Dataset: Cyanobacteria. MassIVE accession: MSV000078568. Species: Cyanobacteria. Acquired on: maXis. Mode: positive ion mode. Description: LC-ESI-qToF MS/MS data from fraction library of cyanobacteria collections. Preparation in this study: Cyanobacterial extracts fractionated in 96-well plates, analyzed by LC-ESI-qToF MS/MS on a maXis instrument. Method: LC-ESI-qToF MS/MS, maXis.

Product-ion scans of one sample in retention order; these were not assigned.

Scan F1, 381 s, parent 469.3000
{101.9521 | 909 / 121.1033 | 952 / 135.0448 | 1039 / 135.1165 | 974 / 137.0623 | 909 / 149.0985 | 909 / 149.1374 | 952 / 169.0287 | 2013 / 177.1590 | 931 / 179.0128 | 952 / 181.9996 | 931 / 189.1652 | 952 / 197.0290 | 10000 / 199.0390 | 3745 / 213.0633 | 1039 / 219.1198 | 995 / 221.2432 | 887 / 251.0732 | 909 / 267.1961 | 974 / 273.1565 | 931 / 285.1198 | 1125 / 315.1810 | 995 / 321.1592 | 995 / 338.1342 | 1039 / 438.1676 | 1125 / 466.5361 | 1299 / 467.3849 | 974 / 469.2936 | 2208}

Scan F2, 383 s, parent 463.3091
{136.9178 | 396 / 147.1221 | 385 / 171.0614 | 406 / 186.0868 | 449 / 199.0942 | 439 / 203.1109 | 513 / 226.0321 | 492 / 239.1495 | 471 / 263.9076 | 406 / 264.9270 | 439 / 310.8571 | 417 / 327.9322 | 492 / 373.2148 | 492 / 377.1990 | 471 / 392.8920 | 396 / 407.1861 | 439 / 420.1979 | 503 / 421.0328 | 428 / 446.7878 | 567 / 463.3038 | 10000}

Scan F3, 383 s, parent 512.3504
{105.0704 | 3284 / 156.0704 | 3584 / 167.0195 | 3360 / 176.0720 | 3060 / 203.0400 | 3060 / 203.0797 | 4180 / 228.0744 | 2688 / 235.1467 | 3284 / 235.1742 | 3136 / 273.0711 | 2986 / 327.2032 | 3584 / 332.0429 | 2912 / 347.2714 | 3060 / 361.1525 | 3432 / 385.6707 | 3956 / 426.1777 | 2762 / 426.2352 | 3432 / 429.2277 | 2912 / 465.2929 | 2986 / 466.3033 | 3210 / 467.3008 | 3060 / 469.2952 | 6495 / 488.7855 | 3210 / 507.2973 | 2986 / 509.1099 | 2762 / 509.2757 | 10000 / 509.3435 | 9032 / 510.2876 | 4328}

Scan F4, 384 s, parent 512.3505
{145.1084 | 735 / 191.0340 | 1009 / 259.2337 | 777 / 264.1662 | 1114 / 289.1499 | 1135 / 319.2226 | 693 / 327.1900 | 966 / 338.2147 | 798 / 347.2531 | 672 / 348.2585 | 903 / 373.2646 | 924 / 402.2482 | 798 / 430.9858 | 1177 / 434.3059 | 1261 / 449.7921 | 861 / 453.2514 | 945 / 465.2926 | 1198 / 468.3105 | 945 / 470.2593 | 861 / 470.3251 | 903 / 471.2568 | 924 / 477.2466 | 1030 / 492.7269 | 1093 / 497.2611 | 861 / 504.5663 | 1009 / 509.3093 | 693 / 510.3249 | 2249 / 512.3451 | 10000}

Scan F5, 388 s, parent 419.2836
{133.1137 | 159 / 139.0781 | 150 / 145.0055 | 146 / 149.1497 | 181 / 191.1028 | 162 / 220.9326 | 293 / 222.1205 | 181 / 270.1159 | 175 / 288.9166 | 210 / 292.6941 | 146 / 293.1359 | 271 / 293.1812 | 175 / 296.9623 | 210 / 299.8606 | 146 / 302.6829 | 156 / 309.1786 | 146 / 315.1812 | 159 / 327.8458 | 194 / 335.9275 | 156 / 337.1387 | 146 / 354.0881 | 172 / 370.2180 | 178 / 378.1410 | 146 / 396.9857 | 159 / 412.2845 | 146 / 413.3027 | 159 / 417.2948 | 166 / 419.2779 | 10000}

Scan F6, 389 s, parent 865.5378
{157.0990 | 952 / 201.1642 | 690 / 202.8246 | 877 / 257.0499 | 690 / 257.2248 | 895 / 258.2318 | 671 / 275.2428 | 821 / 276.2408 | 746 / 295.0277 | 933 / 296.0233 | 690 / 332.9103 | 671 / 388.1606 | 765 / 476.5385 | 821 / 493.7394 | 709 / 509.8916 | 709 / 514.1564 | 784 / 553.2220 | 802 / 589.2798 | 1082 / 590.2830 | 1306 / 660.8066 | 690 / 748.8447 | 765 / 770.7718 | 709 / 788.6330 | 821 / 838.0886 | 690 / 861.5270 | 709 / 862.5092 | 1100 / 863.4681 | 840 / 865.5289 | 10000}

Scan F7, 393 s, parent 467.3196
{175.9531 | 183 / 243.1284 | 188 / 261.1857 | 188 / 265.9581 | 247 / 283.1655 | 183 / 285.1837 | 243 / 311.0255 | 206 / 321.1878 | 183 / 329.2995 | 206 / 330.0583 | 233 / 365.1460 | 174 / 367.0844 | 192 / 385.0845 | 261 / 385.1726 | 293 / 392.9511 | 183 / 403.1878 | 183 / 418.7448 | 243 / 419.8737 | 174 / 424.7900 | 238 / 438.0552 | 211 / 442.1971 | 215 / 451.3510 | 174 / 453.3232 | 215 / 464.2278 | 197 / 464.3038 | 499 / 464.7831 | 211 / 465.2941 | 632 / 467.3142 | 10000}

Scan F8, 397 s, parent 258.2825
{113.0610 | 255 / 117.0896 | 208 / 121.0946 | 261 / 127.0756 | 302 / 127.1564 | 255 / 131.9725 | 296 / 151.0769 | 261 / 162.9803 | 237 / 165.1651 | 225 / 175.0330 | 231 / 176.0544 | 320 / 179.9592 | 196 / 188.0774 | 302 / 193.9971 | 261 / 197.0360 | 320 / 207.1758 | 255 / 210.1197 | 367 / 211.1335 | 267 / 215.0206 | 243 / 215.9848 | 243 / 216.1252 | 285 / 236.1029 | 385 / 237.2048 | 231 / 239.1525 | 208 / 256.1272 | 261 / 256.2591 | 243 / 256.2930 | 208 / 258.2805 | 10000}

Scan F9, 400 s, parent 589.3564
{140.0678 | 779 / 167.0939 | 779 / 177.0793 | 809 / 226.9532 | 733 / 250.1750 | 657 / 265.1567 | 733 / 305.2433 | 641 / 375.1585 | 886 / 382.1683 | 809 / 382.3590 | 718 / 385.1740 | 1527 / 428.8560 | 794 / 471.5113 | 672 / 475.9210 | 748 / 511.2850 | 641 / 515.1399 | 687 / 527.2303 | 657 / 528.2773 | 657 / 547.3526 | 718 / 549.2307 | 687 / 566.3114 | 748 / 567.2590 | 687 / 568.3925 | 657 / 570.7865 | 840 / 573.3808 | 1038 / 586.3687 | 641 / 587.3648 | 1069 / 589.3517 | 10000}

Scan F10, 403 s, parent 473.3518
{161.1359 | 7811 / 162.9778 | 7341 / 169.0321 | 6092 / 175.1516 | 6876 / 192.0753 | 5470 / 197.0281 | 7968 / 198.0347 | 7032 / 199.0347 | 9221 / 227.0777 | 5470 / 243.9440 | 5779 / 257.2318 | 5779 / 263.1226 | 6092 / 312.1710 | 6249 / 370.8541 | 6092 / 382.8151 | 6876 / 400.1685 | 6719 / 439.2935 | 6249 / 454.7487 | 6876 / 471.3134 | 10000 / 471.3436 | 6406}

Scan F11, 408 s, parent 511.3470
{133.1042 | 1965 / 179.0871 | 1750 / 192.0114 | 1785 / 263.1090 | 1643 / 276.1972 | 1464 / 303.3058 | 1714 / 319.2137 | 1571 / 320.2285 | 1607 / 342.0682 | 1250 / 347.2590 | 1358 / 362.1850 | 1428 / 404.6911 | 1428 / 416.9621 | 1464 / 437.2217 | 1250 / 444.2327 | 1393 / 459.7567 | 1857 / 465.2928 | 10000 / 466.3061 | 3679 / 467.3028 | 1215 / 472.7512 | 1750 / 473.7479 | 1358 / 488.2522 | 1607 / 508.6104 | 1785 / 509.2565 | 1036 / 509.3351 | 1571}

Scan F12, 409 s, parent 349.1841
{127.1449 | 3033 / 133.0811 | 3443 / 135.0607 | 3690 / 151.0956 | 10000 / 153.0537 | 2952 / 163.0891 | 3280 / 184.0239 | 3527 / 193.0745 | 4263 / 261.1239 | 4017 / 265.9801 | 3033 / 270.3135 | 2705 / 271.2476 | 4346 / 271.9335 | 4100 / 275.2485 | 3033 / 281.9522 | 3280 / 288.9195 | 4346 / 301.8550 | 3197 / 308.9070 | 4756 / 315.0990 | 3280 / 331.1830 | 2952 / 333.0255 | 2952 / 333.3000 | 6720 / 334.3097 | 3527 / 346.2697 | 3443 / 347.1517 | 2952 / 347.1777 | 3033 / 347.2198 | 2788 / 347.3260 | 3607}

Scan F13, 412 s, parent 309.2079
{109.1025 | 685 / 132.1143 | 504 / 150.0284 | 602 / 172.0206 | 587 / 173.1239 | 573 / 174.1835 | 714 / 193.0944 | 643 / 194.1801 | 545 / 196.0873 | 699 / 197.0220 | 657 / 197.1366 | 559 / 226.9517 | 714 / 233.1428 | 769 / 250.1247 | 853 / 265.0339 | 587 / 274.8730 | 657 / 275.1866 | 629 / 289.1399 | 769 / 291.1604 | 741 / 303.1782 | 685 / 306.1623 | 559 / 307.1502 | 1147 / 307.1852 | 881 / 307.2324 | 615 / 309.2042 | 10000}

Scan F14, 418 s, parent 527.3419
{161.1333 | 2426 / 201.1782 | 2031 / 203.0457 | 3119 / 226.9520 | 1833 / 251.0859 | 1881 / 257.2189 | 2129 / 286.3074 | 1881 / 303.1262 | 2031 / 321.9659 | 2326 / 341.1713 | 2178 / 349.1729 | 1833 / 417.9918 | 1783 / 437.1393 | 2722 / 443.1562 | 1733 / 447.2445 | 1981 / 459.2841 | 1733 / 479.2968 | 1931 / 481.2885 | 10000 / 484.3103 | 2574 / 484.7369 | 2625 / 505.6579 | 1931 / 509.4017 | 2129 / 510.3095 | 1833 / 517.9677 | 2278 / 518.0809 | 1833 / 518.3301 | 2178 / 524.1143 | 2129 / 525.2977 | 4011}

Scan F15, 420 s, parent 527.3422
{173.1004 | 927 / 197.0947 | 654 / 226.9427 | 637 / 275.2296 | 836 / 320.1758 | 1091 / 323.1062 | 982 / 351.1319 | 800 / 395.8485 | 800 / 420.7430 | 927 / 431.1638 | 709 / 439.0933 | 745 / 440.4748 | 945 / 447.2485 | 618 / 454.2480 | 873 / 463.0368 | 764 / 478.2432 | 673 / 481.2931 | 1400 / 482.2645 | 800 / 482.2974 | 618 / 483.2440 | 728 / 483.3009 | 1164 / 484.2465 | 800 / 500.3018 | 782 / 508.0732 | 891 / 519.2505 | 637 / 525.2864 | 1691 / 525.3204 | 800 / 527.3350 | 10000}

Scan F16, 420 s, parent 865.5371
{159.1386 | 718 / 169.1302 | 815 / 226.9561 | 1354 / 257.2234 | 718 / 262.0099 | 685 / 275.2350 | 800 / 285.1906 | 669 / 313.0352 | 1289 / 320.1651 | 963 / 324.9011 | 718 / 352.2666 | 669 / 359.2337 | 685 / 392.1075 | 685 / 429.3061 | 652 / 430.7672 | 669 / 441.9212 | 930 / 459.0880 | 734 / 563.2946 | 636 / 576.2878 | 669 / 578.3105 | 734 / 589.2802 | 1305 / 590.2823 | 783 / 593.3104 | 636 / 634.8615 | 652 / 700.4669 | 669 / 746.4775 | 848 / 851.5528 | 815 / 865.5265 | 10000}

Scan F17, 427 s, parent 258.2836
{116.9581 | 4485 / 136.9758 | 5518 / 143.1348 | 4485 / 149.1324 | 5748 / 163.1707 | 5518 / 171.1705 | 4025 / 172.9798 | 3219 / 173.9785 | 6094 / 185.9081 | 4139 / 192.1771 | 4945 / 195.1350 | 4025 / 197.9699 | 4025 / 198.0260 | 7014 / 208.1765 | 5978 / 214.9124 | 5634 / 239.1463 | 3565 / 240.1505 | 5288 / 241.2714 | 5978 / 256.2634 | 10000 / 256.3035 | 5978}

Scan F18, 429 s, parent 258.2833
{95.0881 | 309 / 97.0995 | 296 / 144.0599 | 362 / 145.9172 | 329 / 146.0976 | 250 / 149.0399 | 270 / 151.0781 | 256 / 163.1501 | 276 / 163.9009 | 296 / 172.9795 | 289 / 174.1568 | 283 / 179.9670 | 276 / 188.9787 | 395 / 189.1608 | 500 / 198.0425 | 381 / 204.0361 | 302 / 207.9409 | 302 / 212.8020 | 283 / 214.9190 | 434 / 217.1617 | 362 / 218.1482 | 316 / 240.2612 | 243 / 241.9547 | 316 / 250.0928 | 349 / 255.2749 | 381 / 256.2626 | 960 / 256.2988 | 349 / 258.2793 | 10000}

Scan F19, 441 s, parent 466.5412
{119.0856 | 764 / 160.1189 | 832 / 188.0989 | 781 / 215.1048 | 713 / 242.2831 | 1002 / 265.9511 | 730 / 297.1666 | 832 / 299.1711 | 781 / 307.6784 | 798 / 310.1901 | 747 / 315.1838 | 764 / 316.1281 | 747 / 352.9497 | 781 / 356.8791 | 730 / 372.1421 | 747 / 377.8190 | 713 / 417.8608 | 781 / 424.1742 | 747 / 426.1851 | 1121 / 426.7358 | 713 / 427.3198 | 883 / 433.2523 | 866 / 436.2443 | 832 / 463.3023 | 1256 / 463.7584 | 1273 / 464.2927 | 1562 / 464.7871 | 815 / 466.5350 | 10000}

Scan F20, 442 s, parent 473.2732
{133.9782 | 7679 / 135.1163 | 8391 / 149.0911 | 8576 / 153.0539 | 9284 / 183.1127 | 7144 / 188.9297 | 7321 / 239.1429 | 8037 / 241.1909 | 6967 / 268.8477 | 7144 / 305.1632 | 7144 / 317.0738 | 8930 / 327.9425 | 6967 / 350.8926 | 7321 / 359.2292 | 6967 / 364.1954 | 8391 / 369.1382 | 10000 / 381.2155 | 9646 / 398.8947 | 8753 / 412.8596 | 8576 / 422.2418 | 9284 / 432.2257 | 7860 / 449.2176 | 7502 / 452.7764 | 7144 / 455.2552 | 6967 / 457.3064 | 9107 / 459.7484 | 7321 / 470.3709 | 9823 / 471.2808 | 7860}

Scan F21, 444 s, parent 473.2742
{123.0825 | 5236 / 134.1005 | 4882 / 159.1134 | 6669 / 165.0218 | 6190 / 179.0900 | 6072 / 187.1123 | 4882 / 188.1019 | 6072 / 197.9841 | 5475 / 203.1023 | 4643 / 207.1098 | 4761 / 298.2084 | 4525 / 319.1507 | 5000 / 358.9317 | 4525 / 367.2597 | 6190 / 397.0608 | 4882 / 405.9138 | 5236 / 412.7186 | 4882 / 434.3058 | 7620 / 441.7598 | 4882 / 443.7381 | 5715 / 452.2520 | 5357 / 455.2647 | 10000 / 464.4079 | 4882 / 464.7596 | 4643 / 464.9055 | 4882 / 471.2437 | 4643 / 471.2843 | 5357 / 471.7715 | 5236}

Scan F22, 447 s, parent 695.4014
{136.0855 | 251 / 159.1187 | 299 / 165.0476 | 240 / 208.1512 | 299 / 227.9544 | 272 / 288.9216 | 358 / 353.1875 | 246 / 355.2053 | 246 / 422.8770 | 251 / 424.8965 | 304 / 442.7880 | 246 / 469.2290 | 278 / 481.2707 | 470 / 483.2562 | 293 / 489.8910 | 267 / 537.2963 | 251 / 541.2939 | 384 / 542.2949 | 459 / 556.8000 | 267 / 583.7849 | 309 / 603.3090 | 251 / 611.2360 | 278 / 613.3635 | 246 / 635.3773 | 635 / 685.3746 | 256 / 692.3790 | 251 / 693.4662 | 262 / 695.3911 | 10000}

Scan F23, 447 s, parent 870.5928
{123.1114 | 928 / 171.0381 | 872 / 198.1048 | 872 / 257.2223 | 1725 / 258.2293 | 1335 / 261.1539 | 891 / 287.1300 | 1261 / 288.1021 | 983 / 295.0199 | 1002 / 316.0805 | 1206 / 321.0705 | 1039 / 389.6721 | 965 / 551.3124 | 965 / 554.2669 | 835 / 574.3090 | 1113 / 575.3185 | 1855 / 589.2821 | 2374 / 590.2838 | 1132 / 591.3483 | 983 / 592.3203 | 2856 / 593.3335 | 1317 / 865.5257 | 1058 / 866.2958 | 835 / 866.5284 | 10000 / 867.5291 | 7163 / 868.5486 | 3303 / 868.5777 | 3655 / 870.5856 | 1707}

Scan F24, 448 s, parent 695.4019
{158.0657 | 6712 / 175.1514 | 5000 / 187.1123 | 5133 / 188.0745 | 5920 / 200.0843 | 5659 / 220.9324 | 7235 / 226.9501 | 4867 / 236.1548 | 5133 / 259.1119 | 5261 / 289.2006 | 6186 / 306.1656 | 6447 / 307.1624 | 5788 / 318.1559 | 4867 / 349.1689 | 5261 / 361.0425 | 8159 / 430.2712 | 5261 / 474.2382 | 6314 / 481.2633 | 9871 / 493.1377 | 5261 / 543.3224 | 5000 / 551.2992 | 5788 / 560.8640 | 5788 / 600.1895 | 6973 / 617.4752 | 6053 / 635.3665 | 10000 / 636.3743 | 8424 / 653.1083 | 5261 / 680.9148 | 5000}

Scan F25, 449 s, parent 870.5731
{158.9628 | 648 / 174.1440 | 604 / 203.1079 | 849 / 235.1496 | 676 / 243.9437 | 734 / 257.2248 | 1669 / 260.2280 | 648 / 295.0230 | 1726 / 315.0502 | 691 / 316.0684 | 1323 / 428.1806 | 662 / 502.0790 | 705 / 554.2664 | 619 / 572.2640 | 691 / 573.2764 | 604 / 574.2632 | 648 / 589.2781 | 2576 / 590.2809 | 3152 / 591.2847 | 921 / 592.3398 | 1281 / 829.3013 | 748 / 850.5386 | 691 / 851.4908 | 604 / 854.9789 | 720 / 865.5294 | 921 / 866.5258 | 10000 / 867.5256 | 8936 / 868.5359 | 4072}

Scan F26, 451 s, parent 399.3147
{107.9770 | 7058 / 159.8346 | 10000 / 205.1951 | 6764 / 225.1739 | 7356 / 237.1190 | 6327 / 247.1714 | 5592 / 275.0277 | 6620 / 283.2708 | 5149 / 287.1448 | 8236 / 305.1355 | 8092 / 329.9749 | 7058 / 331.9482 | 5736 / 343.9889 | 6764 / 384.4205 | 5592 / 397.1715 | 6327 / 397.2188 | 8529 / 397.2705 | 6914 / 397.7426 | 7356}

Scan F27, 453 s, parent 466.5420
{135.0656 | 412 / 151.0686 | 496 / 157.1662 | 464 / 161.0675 | 475 / 187.0578 | 433 / 198.9458 | 422 / 214.2565 | 591 / 220.9306 | 422 / 226.9502 | 549 / 284.1829 | 475 / 287.9733 | 538 / 341.1674 | 528 / 356.1656 | 433 / 356.2557 | 560 / 381.1693 | 444 / 389.2001 | 507 / 395.7253 | 496 / 400.1720 | 444 / 402.2051 | 475 / 406.9248 | 486 / 409.8608 | 444 / 423.2816 | 560 / 433.2197 | 486 / 435.8875 | 444 / 438.2383 | 422 / 439.6978 | 486 / 449.2433 | 412 / 466.5363 | 10000}

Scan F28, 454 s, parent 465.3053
{126.0658 | 74 / 139.1485 | 54 / 158.9653 | 57 / 162.0947 | 60 / 195.1380 | 55 / 200.9552 | 56 / 242.2845 | 61 / 292.1085 | 69 / 327.8744 | 56 / 339.0864 | 61 / 340.8404 | 67 / 376.1695 | 55 / 397.9973 | 61 / 413.6613 | 59 / 417.1538 | 72 / 425.1797 | 57 / 426.2802 | 55 / 428.7287 | 70 / 443.7302 | 75 / 445.2354 | 71 / 446.2324 | 60 / 454.2435 | 67 / 456.2818 | 60 / 462.7924 | 55 / 463.2950 | 93 / 463.3663 | 56 / 463.4434 | 69 / 465.2988 | 10000}

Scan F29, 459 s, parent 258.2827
{120.9935 | 334 / 123.1132 | 320 / 133.0949 | 276 / 135.0515 | 349 / 137.9230 | 276 / 146.0928 | 356 / 156.0948 | 327 / 166.0996 | 400 / 175.1590 | 305 / 177.8401 | 407 / 178.9539 | 320 / 189.0526 | 349 / 189.0882 | 305 / 189.9430 | 269 / 190.1653 | 312 / 190.9788 | 283 / 197.9193 | 291 / 197.9753 | 320 / 202.0368 | 283 / 207.1696 | 349 / 211.1677 | 371 / 215.0522 | 320 / 239.1027 | 356 / 240.2739 | 276 / 255.9431 | 363 / 256.2625 | 2944 / 256.2985 | 509 / 258.2787 | 10000}

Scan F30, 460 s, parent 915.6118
{121.1030 | 2273 / 226.9522 | 3042 / 257.2270 | 4616 / 258.2299 | 2168 / 265.1034 | 2168 / 271.2482 | 2553 / 301.0685 | 2903 / 311.2397 | 3671 / 345.0988 | 3776 / 346.1032 | 2447 / 363.1075 | 2588 / 364.1095 | 2412 / 409.2856 | 2237 / 427.2827 | 2447 / 427.3168 | 2832 / 575.2720 | 2378 / 576.3193 | 2973 / 603.3337 | 5628 / 604.3257 | 2202 / 621.3348 | 5139 / 621.3543 | 3181 / 622.3404 | 3393 / 897.5842 | 10000 / 898.5880 | 7831 / 899.6066 | 2728 / 911.5657 | 3078 / 912.5640 | 2168 / 913.5649 | 2273}

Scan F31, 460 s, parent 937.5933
{109.0236 | 3608 / 153.0513 | 3608 / 226.9450 | 5981 / 257.1385 | 4741 / 275.2256 | 4535 / 282.8319 | 4845 / 294.9552 | 4639 / 333.2109 | 4946 / 376.8407 | 4433 / 473.3450 | 3712 / 492.5713 | 4433 / 563.3219 | 7424 / 585.2360 | 4123 / 596.8338 | 4123 / 656.9479 | 3918 / 661.3320 | 10000 / 703.4706 | 4535 / 787.6699 | 3712 / 841.4893 | 3918 / 845.9233 | 4225 / 894.5745 | 6184 / 896.4315 | 4845 / 896.5477 | 3918 / 933.4579 | 4019 / 934.5293 | 7215 / 935.5084 | 3712 / 935.6138 | 4946 / 936.0696 | 3712}

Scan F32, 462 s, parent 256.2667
{81.9248 | 409 / 93.0670 | 635 / 102.0972 | 624 / 116.1072 | 465 / 133.0858 | 477 / 140.9193 | 488 / 144.1412 | 454 / 144.9979 | 511 / 156.8916 | 465 / 160.9536 | 420 / 176.9362 | 443 / 196.0896 | 806 / 197.0579 | 397 / 207.1725 | 420 / 214.9180 | 420 / 224.1028 | 454 / 225.9209 | 533 / 241.1413 | 397 / 256.2635 | 10000}

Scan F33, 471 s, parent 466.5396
{109.1069 | 393 / 132.9964 | 414 / 133.9829 | 456 / 161.9071 | 435 / 177.1271 | 445 / 189.1077 | 497 / 220.9353 | 445 / 237.0854 | 466 / 239.1215 | 497 / 240.9840 | 435 / 242.2794 | 414 / 254.9161 | 445 / 327.9391 | 435 / 347.1709 | 507 / 371.0107 | 486 / 374.1494 | 528 / 380.0704 | 569 / 401.2158 | 445 / 402.9837 | 414 / 403.2834 | 404 / 413.2483 | 486 / 436.2198 | 538 / 441.2264 | 497 / 463.2862 | 1056 / 463.7829 | 538 / 464.2704 | 580 / 464.3005 | 528 / 466.5345 | 10000}

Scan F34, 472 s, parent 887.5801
{153.0546 | 1866 / 175.1467 | 1070 / 187.1445 | 963 / 189.1658 | 1272 / 226.9545 | 856 / 257.2275 | 3020 / 259.2416 | 2140 / 275.2335 | 939 / 317.0607 | 1011 / 335.0773 | 1914 / 336.0809 | 987 / 357.2384 | 1046 / 411.2912 | 1545 / 427.2882 | 1106 / 429.3007 | 1022 / 431.2768 | 5044 / 432.2791 | 2295 / 469.2949 | 999 / 591.2493 | 1154 / 609.2700 | 856 / 611.3195 | 1771 / 843.5735 | 1082 / 851.5421 | 952 / 869.5544 | 10000 / 870.5591 | 7349 / 871.5507 | 1355 / 884.4847 | 892 / 885.5381 | 1487}

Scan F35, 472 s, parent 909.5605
{147.1170 | 2396 / 165.9047 | 3281 / 189.1622 | 2552 / 226.9482 | 5831 / 257.2280 | 2500 / 259.2525 | 2863 / 306.2209 | 2448 / 356.9091 | 2291 / 385.2674 | 2291 / 437.2608 | 6562 / 438.2642 | 2552 / 438.8920 | 2291 / 453.2596 | 4219 / 477.2589 | 2343 / 481.2498 | 3853 / 482.2641 | 2291 / 506.2522 | 3072 / 506.2880 | 3177 / 507.2774 | 3072 / 557.2397 | 2291 / 575.2548 | 2291 / 633.2987 | 10000 / 846.5719 | 2396 / 865.5471 | 2552 / 891.5703 | 2396 / 905.0030 | 2657 / 905.4917 | 2915 / 906.4918 | 2709}

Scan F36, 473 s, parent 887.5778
{124.1266 | 970 / 137.1260 | 1208 / 153.0552 | 1686 / 163.1450 | 1447 / 203.1794 | 938 / 226.9499 | 1320 / 255.2113 | 1033 / 258.2343 | 938 / 259.2430 | 3545 / 275.2399 | 1002 / 335.0768 | 1558 / 387.2894 | 1113 / 388.2968 | 1177 / 413.2538 | 1177 / 431.2791 | 3594 / 432.2861 | 1144 / 449.2646 | 1017 / 459.3074 | 1288 / 591.2576 | 1876 / 593.3025 | 1383 / 594.3161 | 1097 / 609.2651 | 1367 / 611.3181 | 1033 / 612.3179 | 1542 / 869.5540 | 10000 / 870.5609 | 6680 / 871.5543 | 2480 / 885.5421 | 1272}

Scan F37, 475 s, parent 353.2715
{133.1019 | 631 / 135.0007 | 656 / 149.0935 | 437 / 171.0168 | 497 / 172.1744 | 546 / 177.1641 | 534 / 194.0217 | 619 / 210.1280 | 546 / 218.1778 | 607 / 219.9099 | 510 / 268.0065 | 486 / 282.8957 | 473 / 285.9838 | 546 / 286.9877 | 728 / 288.9262 | 692 / 295.0716 | 619 / 312.2302 | 570 / 314.2873 | 437 / 322.2512 | 631 / 323.0699 | 437 / 325.3742 | 534 / 331.3053 | 1116 / 336.3027 | 522 / 337.1573 | 534 / 338.3362 | 570 / 351.1052 | 922 / 351.1772 | 825 / 353.2671 | 10000}

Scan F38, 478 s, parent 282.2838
{97.0666 | 522 / 97.0999 | 593 / 109.1003 | 652 / 114.0907 | 569 / 121.1013 | 1056 / 128.1094 | 901 / 135.1156 | 534 / 139.1496 | 1091 / 147.0934 | 534 / 149.1339 | 569 / 153.1269 | 581 / 156.1029 | 664 / 156.1369 | 522 / 157.1042 | 581 / 163.1559 | 664 / 170.1569 | 534 / 182.2148 | 664 / 187.1753 | 569 / 198.1857 | 534 / 198.9378 | 593 / 199.9102 | 534 / 205.1900 | 546 / 212.1965 | 534 / 247.2405 | 2681 / 248.2434 | 854 / 249.1599 | 617 / 265.2537 | 3000 / 282.2797 | 10000}

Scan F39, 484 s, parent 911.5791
{159.1150 | 582 / 175.1488 | 731 / 185.1439 | 565 / 201.1651 | 1130 / 229.1935 | 640 / 257.2273 | 2195 / 258.2321 | 549 / 287.0570 | 848 / 297.0385 | 731 / 315.0510 | 715 / 317.0656 | 623 / 481.2833 | 557 / 484.2726 | 623 / 553.2529 | 623 / 562.2866 | 607 / 563.3018 | 1281 / 564.3033 | 657 / 573.2831 | 1272 / 590.2828 | 740 / 591.2982 | 889 / 847.5260 | 1122 / 865.5236 | 864 / 866.5242 | 598 / 867.5435 | 815 / 868.5463 | 806 / 908.5311 | 657 / 909.5414 | 1471 / 911.5685 | 10000}

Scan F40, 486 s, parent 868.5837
{153.0491 | 833 / 153.0836 | 952 / 163.1472 | 833 / 173.1369 | 850 / 179.1459 | 936 / 217.1209 | 884 / 231.2048 | 901 / 257.2242 | 1582 / 275.2424 | 969 / 288.9307 | 800 / 300.0847 | 1055 / 301.0961 | 816 / 302.0942 | 901 / 319.0937 | 800 / 320.0472 | 1105 / 321.2438 | 850 / 457.3067 | 816 / 473.3413 | 800 / 550.3157 | 2722 / 555.3018 | 782 / 574.3086 | 1803 / 574.4014 | 867 / 575.3244 | 1190 / 592.3254 | 10000 / 593.3280 | 3757 / 594.3300 | 867 / 702.7011 | 952 / 832.3300 | 850}

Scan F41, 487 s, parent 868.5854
{130.0316 | 869 / 188.1537 | 885 / 217.1972 | 837 / 226.9532 | 1817 / 257.2263 | 3524 / 275.2350 | 1311 / 300.0871 | 2671 / 318.1003 | 1422 / 425.2766 | 1027 / 441.3034 | 885 / 529.6692 | 932 / 532.2988 | 964 / 534.3010 | 869 / 542.4562 | 822 / 550.3109 | 3050 / 556.3671 | 822 / 572.3237 | 822 / 574.3198 | 3871 / 575.3090 | 1012 / 590.2889 | 995 / 592.3253 | 10000 / 593.3318 | 3002 / 594.3258 | 901 / 693.2788 | 869 / 833.5276 | 1280 / 851.5529 | 1327 / 865.5278 | 1327 / 866.5383 | 1343}

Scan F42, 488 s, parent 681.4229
{133.9807 | 3944 / 158.9578 | 4127 / 216.9187 | 4863 / 221.1159 | 4771 / 226.9568 | 5778 / 257.2412 | 4127 / 269.1223 | 3669 / 449.3026 | 3944 / 454.7738 | 5320 / 473.9306 | 3852 / 474.8800 | 5046 / 512.3345 | 3944 / 527.3145 | 3944 / 529.3102 | 4035 / 548.2894 | 3852 / 553.2592 | 3852 / 571.9002 | 4313 / 590.9904 | 4405 / 601.2483 | 5595 / 621.3856 | 3761 / 645.4862 | 4222 / 660.9034 | 3944 / 661.4459 | 3852 / 677.4135 | 4588 / 677.4772 | 3852 / 678.3596 | 4222 / 678.4296 | 4222 / 679.4641 | 10000}

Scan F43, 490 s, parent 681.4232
{135.1164 | 104 / 186.0927 | 97 / 226.9504 | 144 / 258.1451 | 112 / 263.1221 | 97 / 352.1913 | 97 / 375.2318 | 95 / 400.2156 | 91 / 466.5459 | 91 / 467.2918 | 91 / 483.2870 | 100 / 509.3023 | 118 / 511.3153 | 109 / 514.2730 | 102 / 527.3122 | 223 / 528.3143 | 121 / 529.3411 | 107 / 549.3193 | 104 / 589.3541 | 179 / 590.3550 | 125 / 603.3770 | 230 / 604.3901 | 142 / 614.3434 | 98 / 617.8112 | 95 / 621.3892 | 439 / 622.3954 | 183 / 679.4449 | 95 / 681.4143 | 10000}

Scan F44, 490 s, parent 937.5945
{129.9862 | 2662 / 153.0515 | 3181 / 214.1719 | 2855 / 225.0873 | 2596 / 257.2378 | 2726 / 258.2411 | 3115 / 275.2457 | 3115 / 277.1720 | 3960 / 278.2086 | 7919 / 278.8931 | 3766 / 279.1890 | 3115 / 296.0640 | 2726 / 386.8750 | 2985 / 429.3055 | 2921 / 465.2477 | 2855 / 481.2939 | 2596 / 495.3092 | 4932 / 515.2167 | 4413 / 603.3213 | 3570 / 657.2996 | 2791 / 680.8054 | 2596 / 681.4168 | 4219 / 812.9786 | 3377 / 877.5184 | 2662 / 892.5432 | 2855 / 933.5493 | 10000 / 934.5544 | 4285 / 935.5522 | 3181}

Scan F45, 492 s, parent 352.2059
{99.0628 | 6470 / 119.0878 | 5881 / 177.0846 | 5295 / 181.1038 | 7498 / 184.0079 | 5147 / 197.1251 | 5442 / 198.1352 | 6323 / 199.1478 | 6028 / 213.1682 | 6175 / 214.9153 | 5295 / 225.1739 | 8526 / 231.2107 | 5733 / 242.0572 | 5590 / 259.1501 | 7351 / 281.8958 | 5442 / 295.2768 | 8972 / 302.1841 | 7498 / 303.2055 | 6323 / 311.1671 | 8382 / 317.1873 | 6912 / 333.6946 | 7351 / 348.6946 | 5000 / 350.1848 | 10000}

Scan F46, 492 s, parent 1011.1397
{681.4130 | 10000 / 681.9116 | 2771 / 682.4155 | 4548 / 683.4149 | 781}

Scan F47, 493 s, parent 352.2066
{105.0724 | 659 / 117.0702 | 1044 / 142.0797 | 787 / 171.1160 | 897 / 179.0875 | 696 / 197.1478 | 751 / 214.0383 | 769 / 216.9189 | 641 / 231.1143 | 769 / 233.1216 | 787 / 247.1436 | 677 / 249.1659 | 732 / 287.2006 | 842 / 302.1972 | 1172 / 324.2807 | 916 / 342.1794 | 806 / 349.1803 | 531 / 350.1974 | 1666 / 350.3827 | 659 / 352.2025 | 10000}

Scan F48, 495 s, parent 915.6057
{109.0997 | 1055 / 158.9803 | 1224 / 203.1826 | 1076 / 226.9533 | 1750 / 257.2289 | 1350 / 259.2514 | 2384 / 271.2400 | 1793 / 317.0455 | 1076 / 347.1560 | 1160 / 363.1006 | 1224 / 409.3048 | 1118 / 427.2935 | 1477 / 473.3271 | 1224 / 495.2747 | 1456 / 502.3286 | 1160 / 541.3209 | 1076 / 603.3353 | 1202 / 621.3534 | 1519 / 625.3036 | 1076 / 681.3992 | 1434 / 801.9055 | 1245 / 862.2216 | 1076 / 897.5846 | 3376 / 898.5907 | 2849 / 911.5837 | 3396 / 912.5596 | 1287 / 913.5620 | 2384 / 915.5927 | 10000}

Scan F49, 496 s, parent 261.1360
{125.1378 | 3222 / 132.9896 | 2038 / 141.0448 | 2511 / 169.1067 | 2038 / 187.0197 | 2606 / 190.0394 | 2323 / 191.9483 | 1754 / 203.0484 | 1848 / 219.0874 | 1707 / 258.2780 | 1707 / 259.0847 | 2086 / 259.1725 | 2417 / 259.2828 | 10000}

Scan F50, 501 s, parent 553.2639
{156.1401 | 322 / 195.1382 | 322 / 220.9357 | 359 / 221.1369 | 330 / 230.0687 | 344 / 233.0221 | 403 / 250.8528 | 322 / 283.0973 | 337 / 288.9337 | 352 / 297.1134 | 337 / 309.1298 | 396 / 378.6794 | 359 / 419.1844 | 447 / 423.2372 | 410 / 438.7433 | 330 / 493.2666 | 381 / 498.2919 | 483 / 501.2373 | 322 / 501.2952 | 425 / 502.2359 | 366 / 503.3069 | 352 / 510.7867 | 330 / 521.8118 | 403 / 524.3335 | 337 / 533.3407 | 374 / 540.2898 | 352 / 551.3531 | 1604 / 553.2574 | 10000}

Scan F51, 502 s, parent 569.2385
{158.9686 | 9089 / 201.0938 | 8185 / 226.9476 | 5638 / 235.0982 | 6910 / 257.2352 | 8003 / 282.1806 | 7456 / 297.0377 | 6002 / 365.0553 | 7638 / 367.0506 | 7092 / 409.1971 | 10000 / 418.8799 | 6727 / 466.8695 | 7638 / 468.7636 | 8185 / 479.1711 | 6363 / 504.2319 | 8367 / 523.9055 | 6363 / 534.2652 | 6727}
